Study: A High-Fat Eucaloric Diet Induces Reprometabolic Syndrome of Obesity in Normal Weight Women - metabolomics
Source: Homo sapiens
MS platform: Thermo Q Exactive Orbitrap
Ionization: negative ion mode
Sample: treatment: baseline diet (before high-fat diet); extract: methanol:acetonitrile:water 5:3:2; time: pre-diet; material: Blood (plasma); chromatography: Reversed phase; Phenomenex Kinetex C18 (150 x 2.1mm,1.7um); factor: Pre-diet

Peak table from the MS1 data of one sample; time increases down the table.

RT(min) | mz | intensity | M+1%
3.81 | 172.997 | 2.6e5 | -
3.81 | 747.567 | 2.6e5 | -
3.81 | 832.514 | 2.2e5 | 55
3.81 | 666.400 | 1.5e5 | 32
3.81 | 155.990 | 1.2e5 | -
3.81 | 634.336 | 8.2e4 | -
3.81 | 578.347 | 7.9e4 | -
3.81 | 368.985 | 5.3e4 | -
3.81 | 808.513 | 5.3e4 | -
3.81 | 708.410 | 5.2e4 | -
3.81 | 480.310 | 5.2e4 | -
3.81 | 842.592 | 4.9e4 | -
3.81 | 660.262 | 4.8e4 | -
3.81 | 138.970 | 4.7e4 | -
3.81 | 565.335 | 4.2e4 | -
3.82 | 239.078 | 3.4e5 | -
3.82 | 348.998 | 2.5e5 | -
3.82 | 882.530 | 2.3e5 | 57
3.82 | 761.582 | 1.6e5 | 40
3.82 | 101.023 | 1.4e5 | -
3.82 | 506.325 | 1.0e5 | -
3.82 | 652.384 | 1.0e5 | -
3.82 | 722.426 | 6.7e4 | -
3.82 | 102.931 | 6.4e4 | -
3.82 | 638.368 | 6.2e4 | -
3.82 | 624.353 | 6.0e4 | -
3.82 | 680.415 | 5.3e4 | -
3.82 | 171.138 | 4.9e4 | -
3.82 | 148.070 | 4.5e4 | -
3.82 | 99.007 | 4.2e4 | -
3.82 | 126.055 | 4.2e4 | -
3.82 | 164.065 | 3.6e4 | -
3.82 | 350.996 | 3.4e4 | -
3.82 | 119.033 | 3.5e5 | -
3.82 | 272.884 | 2.7e5 | -
3.82 | 115.039 | 1.7e5 | -
3.82 | 129.054 | 1.7e5 | -
3.82 | 299.099 | 1.6e5 | -
3.82 | 145.923 | 1.6e5 | -
3.82 | 156.944 | 1.2e5 | -
3.82 | 98.938 | 9.7e4 | -
3.82 | 241.092 | 9.0e4 | -
3.82 | 156.990 | 8.8e4 | -
3.82 | 142.974 | 8.6e4 | -
3.82 | 171.102 | 7.4e4 | -
3.82 | 351.998 | 7.3e4 | -
3.82 | 782.499 | 5.2e4 | -
3.82 | 176.093 | 4.5e4 | -
3.82 | 114.948 | 4.3e4 | -
3.82 | 130.956 | 3.9e4 | -
3.83 | 519.261 | 2.6e5 | 27
3.83 | 177.967 | 2.4e5 | -
3.83 | 192.911 | 2.2e5 | -
3.83 | 174.933 | 1.1e5 | -
3.83 | 221.121 | 1.1e5 | -
3.83 | 278.964 | 8.4e4 | -
3.83 | 142.943 | 7.4e4 | -
3.83 | 198.931 | 6.3e4 | -
3.83 | 273.883 | 6.2e4 | -
3.83 | 116.935 | 6.0e4 | -
3.83 | 117.931 | 6.0e4 | -
3.83 | 568.362 | 5.6e4 | -
3.83 | 176.894 | 5.5e4 | -
3.83 | 156.998 | 5.4e4 | -
3.83 | 130.964 | 5.4e4 | -
3.83 | 171.019 | 5.3e4 | -
3.83 | 217.046 | 5.1e4 | -
3.83 | 142.982 | 4.7e4 | -
3.83 | 117.923 | 4.4e4 | -
3.83 | 93.000 | 3.9e4 | -
3.83 | 175.079 | 3.9e4 | -
3.83 | 203.057 | 3.9e4 | -
3.83 | 131.081 | 2.4e5 | -
3.83 | 221.958 | 2.4e5 | -
3.83 | 236.971 | 2.1e5 | -
3.83 | 143.070 | 8.0e4 | -
3.83 | 116.940 | 7.6e4 | -
3.83 | 116.914 | 6.3e4 | -
3.83 | 114.055 | 5.8e4 | -
3.83 | 113.023 | 5.1e4 | -
3.84 | 161.913 | 1.7e5 | -
3.84 | 132.899 | 1.6e5 | -
3.84 | 233.867 | 7.1e4 | -
3.84 | 664.347 | 6.4e4 | -
3.84 | 146.024 | 5.7e4 | -
3.84 | 125.023 | 4.6e4 | -
3.84 | 178.965 | 4.3e4 | -
3.85 | 176.057 | 4.7e4 | -
3.85 | 119.932 | 4.5e4 | -
3.85 | 325.185 | 4.3e4 | -
3.85 | 325.913 | 4.0e4 | -
3.85 | 521.276 | 2.7e5 | 42
3.85 | 222.955 | 1.3e5 | -
3.85 | 344.006 | 1.1e5 | -
3.85 | 145.032 | 9.7e4 | -
3.85 | 201.135 | 9.6e4 | -
3.85 | 88.039 | 7.0e4 | -
3.85 | 215.093 | 5.5e4 | -
3.85 | 218.104 | 5.4e4 | -
3.85 | 241.084 | 5.3e4 | -
